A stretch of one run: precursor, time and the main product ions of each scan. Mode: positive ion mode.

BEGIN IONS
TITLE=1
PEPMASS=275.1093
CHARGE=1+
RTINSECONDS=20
80.9478 921
82.9448 315
90.9765 914
140.0697 134
157.0492 329
171.0626 999
173.0804 135
209.0426 224
217.1043 322
231.0830 278
235.1339 198
243.0858 254
243.1044 167
243.1226 95
245.1021 177
END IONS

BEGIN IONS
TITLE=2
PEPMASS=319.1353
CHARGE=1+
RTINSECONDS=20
64.0160 133
90.9765 592
113.0596 24
148.9739 29
161.0105 29
171.0625 34
184.9795 141
189.0053 56
191.0207 39
207.0160 143
209.0316 54
215.0883 61
233.0676 139
279.0727 68
319.1357 999
END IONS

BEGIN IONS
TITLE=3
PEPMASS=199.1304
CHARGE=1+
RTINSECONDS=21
64.9776 187
74.0965 89
90.9764 981
148.9768 55
158.1536 64
158.9637 132
199.1303 999
END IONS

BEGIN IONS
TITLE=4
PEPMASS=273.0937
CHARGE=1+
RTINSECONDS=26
57.0706 7
90.9774 10
118.9725 19
150.1042 55
199.1506 9
233.0789 36
273.0935 999
END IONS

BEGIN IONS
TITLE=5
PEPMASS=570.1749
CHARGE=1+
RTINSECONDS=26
73.0474 101
90.9776 78
91.0531 59
91.0581 391
158.9659 75
162.9992 82
223.0632 826
224.0674 113
225.0457 264
237.0820 324
238.0817 70
281.0527 77
299.0606 999
300.0660 354
301.0631 97
305.2173 64
329.1014 63
355.0759 368
356.0739 192
357.0756 90
415.0417 92
418.9989 69
END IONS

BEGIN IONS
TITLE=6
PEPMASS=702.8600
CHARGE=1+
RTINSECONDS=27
90.9765 780
158.9638 711
226.9301 49
226.9511 999
294.9373 135
362.9254 89
END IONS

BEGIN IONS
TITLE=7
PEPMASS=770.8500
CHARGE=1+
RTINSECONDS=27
90.9765 714
158.9638 691
226.9511 999
294.9377 184
362.9252 105
END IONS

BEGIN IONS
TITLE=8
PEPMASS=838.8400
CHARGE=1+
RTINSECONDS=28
90.9765 588
158.9639 703
226.9304 42
226.9512 999
294.9378 183
362.9254 95
430.9209 43
END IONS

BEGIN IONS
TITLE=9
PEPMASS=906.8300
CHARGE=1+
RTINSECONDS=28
90.9765 777
158.9639 799
226.9310 42
226.9511 999
294.9374 246
362.9254 133
END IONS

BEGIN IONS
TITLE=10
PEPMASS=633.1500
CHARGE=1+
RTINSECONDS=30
90.9765 999
91.0572 104
158.9638 833
226.9511 645
294.9375 169
357.0747 47
358.0746 43
359.0655 45
362.9258 45
633.1488 681
END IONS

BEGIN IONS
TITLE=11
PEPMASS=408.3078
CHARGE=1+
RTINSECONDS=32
81.0185 999
94.0261 350
108.0416 104
113.0092 41
122.0589 56
136.0751 97
150.0888 129
164.1067 117
178.1201 158
192.1355 98
206.1517 122
221.1744 169
236.1615 163
248.1648 49
250.1771 723
251.1804 112
266.1719 170
267.1792 42
END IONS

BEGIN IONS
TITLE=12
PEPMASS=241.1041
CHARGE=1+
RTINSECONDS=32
64.9777 370
90.9764 138
106.9504 41
158.9638 980
241.1042 999
END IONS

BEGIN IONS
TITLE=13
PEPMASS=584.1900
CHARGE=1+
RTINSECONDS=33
73.0476 50
90.9774 99
91.0581 133
107.9668 118
158.9660 108
167.0575 102
181.0737 57
225.0453 47
226.9545 78
237.0570 52
237.0788 999
238.0833 194
239.0788 54
243.9450 59
281.0528 50
299.0605 638
300.0612 151
301.0642 61
355.0688 212
356.0760 61
359.0311 46
END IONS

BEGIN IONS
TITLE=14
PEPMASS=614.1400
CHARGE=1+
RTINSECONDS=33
73.0475 299
90.9772 132
91.0572 999
158.9655 129
167.0436 68
167.0574 349
169.9687 74
223.0664 290
226.9537 87
299.0652 162
343.2209 587
351.2808 95
507.0102 78
515.6113 86
608.9419 89
END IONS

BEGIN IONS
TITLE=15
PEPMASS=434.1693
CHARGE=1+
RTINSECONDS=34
163.0629 41
181.0740 134
237.0832 999
238.0841 233
239.0811 79
END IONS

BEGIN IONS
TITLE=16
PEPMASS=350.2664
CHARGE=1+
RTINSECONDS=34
52.0278 50
90.9723 68
90.9764 439
111.0259 59
158.9648 130
304.2590 700
305.2673 99
311.1267 111
311.2030 84
350.2661 999
END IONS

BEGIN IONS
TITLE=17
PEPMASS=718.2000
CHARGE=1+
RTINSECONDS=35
73.0476 205
90.9772 215
91.0573 524
158.9653 99
223.0658 182
225.0250 52
225.0457 206
226.9533 98
237.0787 999
238.0830 98
285.0127 272
286.0114 57
299.0606 419
300.0631 74
355.0699 627
356.0696 310
357.0717 59
359.0331 230
360.0323 97
371.1065 81
429.0952 222
430.0919 79
END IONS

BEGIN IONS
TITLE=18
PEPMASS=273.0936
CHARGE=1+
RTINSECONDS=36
63.0129 11
90.9773 17
107.9263 10
150.1044 81
154.0240 11
165.9961 11
177.1643 13
231.0995 13
233.0788 27
273.0937 999
END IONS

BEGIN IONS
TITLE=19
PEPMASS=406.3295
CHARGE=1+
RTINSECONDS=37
81.0190 77
90.9771 114
133.9831 60
135.0044 100
184.8908 78
250.1831 60
317.6649 73
360.3239 625
361.3341 125
388.4550 80
406.3286 999
END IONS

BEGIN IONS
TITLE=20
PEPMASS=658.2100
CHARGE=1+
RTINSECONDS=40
91.0572 178
223.0671 47
225.0451 45
237.0570 57
237.0788 999
238.0795 183
239.0798 71
285.0139 100
299.0606 184
300.0656 41
355.0702 289
356.0723 95
359.0334 49
429.0949 43
END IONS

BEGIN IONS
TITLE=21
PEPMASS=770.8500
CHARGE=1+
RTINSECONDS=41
90.9765 829
158.9639 776
226.9309 48
226.9512 999
227.9539 48
294.9376 186
362.9261 90
END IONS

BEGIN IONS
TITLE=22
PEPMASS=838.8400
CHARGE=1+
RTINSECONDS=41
90.9765 610
158.9639 687
226.9304 57
226.9512 999
294.9381 137
362.9257 123
430.9133 47
END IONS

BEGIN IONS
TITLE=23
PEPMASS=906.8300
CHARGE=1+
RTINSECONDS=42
80.9483 57
90.9765 556
158.9638 536
184.0750 46
216.9245 51
226.9510 999
294.9433 46
362.9259 217
430.9213 155
END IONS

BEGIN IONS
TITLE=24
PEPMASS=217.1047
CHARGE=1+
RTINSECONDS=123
88.9691 75
90.9484 56
128.9507 302
146.9612 172
172.9529 88
176.9719 999
177.9707 50
190.9653 48
194.9437 570
194.9825 415
195.9434 82
212.9571 56
217.1046 370
END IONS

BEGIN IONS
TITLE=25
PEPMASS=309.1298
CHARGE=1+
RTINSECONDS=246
51.0143 16
169.9919 16
220.9085 25
221.9095 26
239.9203 18
286.9201 204
309.1296 999
END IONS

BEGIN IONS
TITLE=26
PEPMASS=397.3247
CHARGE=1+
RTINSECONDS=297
115.9651 83
379.3132 999
380.3169 330
397.3245 387
END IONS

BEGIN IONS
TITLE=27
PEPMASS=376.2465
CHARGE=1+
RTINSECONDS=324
90.9774 217
155.8556 46
189.1297 59
195.9374 49
201.9978 44
278.8856 43
284.2386 202
330.2391 384
331.2513 70
360.6934 53
376.2452 999
END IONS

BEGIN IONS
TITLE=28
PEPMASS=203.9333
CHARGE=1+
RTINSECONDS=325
57.0703 94
113.9650 84
149.0232 999
162.9068 292
163.9093 50
END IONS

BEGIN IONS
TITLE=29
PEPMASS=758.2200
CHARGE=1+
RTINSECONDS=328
73.0476 152
86.0967 50
91.0572 699
149.0460 125
167.0554 499
184.0731 721
200.9415 42
221.0862 56
225.0458 229
239.0938 385
281.0551 158
285.0112 44
299.0606 999
300.0663 195
301.0631 65
355.0724 64
359.0269 304
415.0403 86
429.0969 54
430.6696 41
END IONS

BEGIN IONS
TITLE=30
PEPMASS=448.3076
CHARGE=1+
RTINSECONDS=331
57.0707 198
80.9484 63
90.9772 77
145.0648 355
201.1275 999
202.1337 153
257.1936 184
273.1525 195
283.1360 72
301.1465 197
319.1528 535
320.1623 54
339.2265 70
360.3282 48
375.2165 567
376.2257 165
END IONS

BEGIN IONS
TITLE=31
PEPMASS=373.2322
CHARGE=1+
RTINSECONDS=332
90.9765 856
327.2260 999
328.2294 259
373.2331 268
END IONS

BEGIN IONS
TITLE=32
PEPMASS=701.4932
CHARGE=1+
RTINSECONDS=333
90.9765 625
184.0757 72
327.1906 55
327.2259 960
328.2302 169
373.1887 50
373.2319 999
374.2359 224
END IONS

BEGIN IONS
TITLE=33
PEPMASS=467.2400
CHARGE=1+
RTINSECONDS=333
89.0604 109
167.0382 75
170.9972 89
174.9899 225
176.9877 88
181.0548 84
185.0110 188
189.0055 518
191.0010 136
199.0262 209
203.0214 340
205.0194 99
213.0447 128
217.0397 127
223.1019 64
227.0611 98
337.1673 228
339.1832 999
340.1853 327
341.1782 390
357.1949 160
380.2153 127
END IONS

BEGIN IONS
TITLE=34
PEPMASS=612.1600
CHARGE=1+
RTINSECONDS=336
73.0470 88
91.0572 275
223.0634 464
224.0640 90
225.0425 320
226.0470 60
227.0248 45
281.0500 102
285.0081 172
297.0811 109
298.0862 49
299.0291 51
299.0604 999
300.0609 253
301.0585 102
355.0692 498
356.0699 181
357.0677 75
373.0871 49
END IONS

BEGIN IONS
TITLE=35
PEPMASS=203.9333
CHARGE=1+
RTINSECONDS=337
57.0705 44
113.9637 199
131.9757 69
149.0234 601
162.9068 999
163.9093 134
END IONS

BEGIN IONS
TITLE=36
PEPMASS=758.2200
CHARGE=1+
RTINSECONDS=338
73.0469 169
91.0572 639
149.0447 166
167.0553 478
168.0580 56
184.0759 62
221.0874 70
225.0425 228
239.0944 310
240.0957 55
281.0498 106
285.0089 84
299.0606 999
300.0611 227
301.0581 77
344.9758 91
355.0694 119
359.0280 337
360.0294 88
415.0365 109
416.0362 46
429.0886 96
END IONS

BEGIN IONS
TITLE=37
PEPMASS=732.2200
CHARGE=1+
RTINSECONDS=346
91.0581 115
237.0789 999
238.0796 160
299.0617 134
355.0691 172
359.0348 109
429.0925 55
END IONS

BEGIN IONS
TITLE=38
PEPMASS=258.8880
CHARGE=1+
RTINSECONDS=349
80.9483 77
82.9452 66
90.9765 999
195.1958 73
217.0835 119
END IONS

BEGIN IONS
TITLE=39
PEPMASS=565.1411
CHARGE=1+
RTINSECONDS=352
90.9766 999
158.9639 389
226.9515 262
237.0789 270
238.0820 43
329.2419 703
330.2446 132
429.1757 87
END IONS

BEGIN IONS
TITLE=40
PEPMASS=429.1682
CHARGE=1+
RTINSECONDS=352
90.9766 999
158.9640 475
226.9512 351
388.3190 105
END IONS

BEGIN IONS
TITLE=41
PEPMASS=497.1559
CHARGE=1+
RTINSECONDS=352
90.9766 999
158.9640 625
226.9514 592
294.9418 66
END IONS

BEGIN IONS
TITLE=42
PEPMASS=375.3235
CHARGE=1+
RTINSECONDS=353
61.9509 68
90.9766 814
158.9663 359
174.1621 62
273.2421 64
291.6973 62
328.2342 122
329.2432 100
330.2443 125
331.2636 128
335.0355 64
335.2614 75
336.1270 295
375.3239 999
END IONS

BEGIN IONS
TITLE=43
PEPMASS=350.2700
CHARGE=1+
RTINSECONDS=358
53.9053 25
90.9774 182
109.1019 37
212.9278 36
261.7769 41
301.2387 35
304.2605 586
305.1792 38
305.2671 73
311.1287 162
311.2011 54
314.7824 34
332.7595 37
350.2662 999
END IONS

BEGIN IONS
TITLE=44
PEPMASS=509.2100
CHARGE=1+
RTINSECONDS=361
59.8888 42
89.0603 112
90.9765 999
102.1018 46
119.1410 45
158.9651 162
327.2275 853
328.2365 207
373.2336 582
374.2403 195
END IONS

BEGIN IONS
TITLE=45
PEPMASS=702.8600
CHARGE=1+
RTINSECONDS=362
90.9766 999
91.0576 64
101.9841 52
158.9640 829
216.0647 43
226.9515 954
227.9579 44
294.9424 100
312.9950 51
340.2568 49
351.9848 46
362.9287 77
419.9611 50
557.7985 54
END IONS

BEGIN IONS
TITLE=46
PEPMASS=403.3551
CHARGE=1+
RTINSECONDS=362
64.9783 93
90.9766 999
158.9640 692
226.9514 209
294.9424 80
403.3543 191
END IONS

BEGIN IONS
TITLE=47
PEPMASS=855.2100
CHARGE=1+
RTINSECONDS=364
73.0469 287
91.0573 999
93.0550 150
114.0743 60
167.0580 112
225.0442 57
225.0644 114
227.0436 60
285.0133 124
286.0119 94
287.0117 154
288.0105 60
299.0653 165
301.0586 213
355.0702 187
356.0760 158
357.0674 297
358.0741 179
359.0720 144
361.0330 164
362.0329 116
855.2002 181
END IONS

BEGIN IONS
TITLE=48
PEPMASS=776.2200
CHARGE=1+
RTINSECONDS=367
73.0476 343
91.0572 999
91.9239 74
167.0450 62
167.0577 314
223.0648 146
225.0452 113
237.0791 580
238.0837 282
268.9817 65
278.2201 58
285.0130 291
299.0614 491
300.0676 89
343.0002 69
355.0692 438
359.0324 129
360.0337 74
419.0005 84
429.0955 101
757.5855 60
END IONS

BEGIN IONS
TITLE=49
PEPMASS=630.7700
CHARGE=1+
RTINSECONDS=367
88.9874 69
90.9766 999
158.9640 699
226.9542 124
400.3830 79
437.8013 89
540.1887 80
571.3527 77
END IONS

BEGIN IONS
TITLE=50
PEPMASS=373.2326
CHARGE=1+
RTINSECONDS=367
90.9765 999
158.9660 164
327.2264 748
328.2346 162
END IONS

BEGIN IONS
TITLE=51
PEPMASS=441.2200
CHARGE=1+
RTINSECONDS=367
59.0612 192
90.9765 999
121.0658 42
158.9660 216
174.1096 40
238.9094 45
271.1573 46
327.2267 621
328.2328 70
373.2327 613
374.2385 77
400.6650 42
END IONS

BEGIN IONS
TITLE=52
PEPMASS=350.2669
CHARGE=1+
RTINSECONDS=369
69.0457 45
80.0785 57
90.9775 262
158.9661 79
304.2594 715
305.2693 237
311.1287 127
314.6981 64
350.2663 999
END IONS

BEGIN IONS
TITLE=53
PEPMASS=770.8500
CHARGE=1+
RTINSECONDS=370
90.9765 734
158.9642 831
226.9514 999
294.9405 84
376.7178 62
518.9487 61
717.1901 52
END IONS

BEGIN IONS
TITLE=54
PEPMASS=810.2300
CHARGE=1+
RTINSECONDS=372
68.0354 59
75.9998 61
237.0787 835
238.0806 627
239.0809 999
240.0816 433
241.0760 82
275.8196 83
END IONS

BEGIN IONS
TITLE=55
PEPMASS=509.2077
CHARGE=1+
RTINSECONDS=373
57.0705 48
89.0601 57
90.9766 999
158.9660 226
327.2261 723
328.2347 99
373.2321 828
374.2401 87
469.3387 253
END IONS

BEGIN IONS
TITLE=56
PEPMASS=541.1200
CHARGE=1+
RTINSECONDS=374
73.0470 54
91.0573 116
93.0541 46
149.0449 57
151.0418 44
167.0554 137
168.0584 55
169.0546 127
241.0960 37
283.0492 34
299.0604 87
300.0606 116
301.0582 398
302.0588 250
303.0622 237
304.0573 49
346.9742 43
347.9750 33
348.9715 46
363.0234 30
419.0338 59
541.1212 999
END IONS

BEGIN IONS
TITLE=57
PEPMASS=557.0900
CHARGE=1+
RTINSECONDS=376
80.9480 82
90.9774 351
107.8713 53
148.9835 77
154.0681 54
158.9662 219
216.9252 121
217.0836 80
226.9552 91
255.0607 122
343.9519 62
349.4186 56
426.9995 68
485.3024 551
486.3125 115
524.2412 75
557.0948 999
END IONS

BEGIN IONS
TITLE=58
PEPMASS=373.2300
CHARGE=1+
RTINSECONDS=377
90.9765 999
158.9663 117
327.2260 644
328.2308 169
END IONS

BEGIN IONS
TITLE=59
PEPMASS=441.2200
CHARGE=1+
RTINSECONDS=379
59.0608 101
90.9766 999
158.9649 135
327.2263 727
328.2339 170
341.3828 45
373.2330 749
374.2437 193
END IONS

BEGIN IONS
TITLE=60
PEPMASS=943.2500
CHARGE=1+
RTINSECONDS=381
73.0476 302
91.0572 999
93.0551 193
167.0553 260
237.0789 516
238.0805 272
239.0804 268
285.0144 203
286.0145 137
287.0067 227
299.0607 283
300.0611 225
301.0587 270
355.0690 224
356.0725 235
357.0669 353
358.0740 214
359.0718 140
360.0349 163
361.0245 268
362.0323 170
432.0939 137
END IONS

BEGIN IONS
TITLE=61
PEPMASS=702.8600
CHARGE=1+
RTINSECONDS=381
73.0475 45
90.9765 962
91.0574 263
91.9276 48
158.9640 823
226.9515 999
285.0128 148
286.0147 48
294.9437 159
299.0652 52
301.0623 45
355.0745 40
357.0719 47
362.9306 64
END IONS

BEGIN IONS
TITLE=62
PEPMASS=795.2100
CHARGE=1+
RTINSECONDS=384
73.0470 279
91.0573 999
93.0542 230
167.0554 265
169.0543 117
237.0788 352
238.0809 262
239.0796 330
240.0801 117
287.0072 193
299.0656 161
300.0671 209
301.0580 406
302.0639 165
355.0763 149
357.0740 357
358.0755 165
359.0718 115
361.0262 209
362.0341 137
363.0305 132
795.1999 257
END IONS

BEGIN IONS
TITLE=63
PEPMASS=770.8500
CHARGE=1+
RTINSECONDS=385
75.9986 45
90.9766 969
91.0580 117
91.9272 106
158.9639 734
226.9516 999
247.8931 52
294.9393 117
362.9309 114
END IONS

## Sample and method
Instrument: Q Exactive
Preparation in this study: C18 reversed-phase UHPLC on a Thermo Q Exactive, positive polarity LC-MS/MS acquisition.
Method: C18 RP-UHPLC, positive mode, Q Exactive
Run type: pooled QC
Project: ONR HumanStudy
Keywords: Sleep
